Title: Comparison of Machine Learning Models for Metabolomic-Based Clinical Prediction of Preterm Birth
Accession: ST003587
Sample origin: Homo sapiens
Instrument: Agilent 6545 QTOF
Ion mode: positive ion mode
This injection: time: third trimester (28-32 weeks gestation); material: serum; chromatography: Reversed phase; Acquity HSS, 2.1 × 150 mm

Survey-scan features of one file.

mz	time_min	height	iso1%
349.209	4.66	6.1e2	-
212.099	4.67	6.7e2	-
663.874	4.67	1.2e3	80
609.308	4.67	1.1e3	-
385.242	4.67	1.0e3	-
622.356	4.67	7.2e2	-
120.531	4.67	6.2e2	-
642.392	4.67	5.9e2	-
183.063	4.68	2.0e3	-
307.099	4.68	1.6e3	-
205.045	4.68	8.3e2	-
127.041	4.68	6.7e2	-
233.115	4.69	1.7e3	-
699.441	4.69	8.2e2	47
225.110	4.70	4.2e3	10
286.237	4.70	2.1e3	18
217.144	4.70	1.5e3	-
149.552	4.70	5.8e2	-
283.151	4.70	1.9e3	-
719.910	4.70	1.1e3	63
672.879	4.70	1.1e3	66
671.876	4.70	5.4e2	81
229.107	4.71	3.1e3	12
169.086	4.71	2.3e3	-
261.157	4.71	1.3e3	-
350.225	4.71	1.1e3	39
289.102	4.71	1.1e3	-
285.005	4.71	9.2e2	-
750.426	4.71	7.9e2	59
327.476	4.71	6.9e2	56
283.007	4.71	6.8e2	-
291.081	4.71	5.7e2	-
531.802	4.71	5.6e2	87
162.559	4.71	5.5e2	-
143.118	4.71	1.8e3	-
386.204	4.72	3.3e3	18
719.408	4.72	1.6e3	-
728.413	4.72	1.4e3	36
163.549	4.72	1.2e3	-
250.143	4.72	1.0e3	-
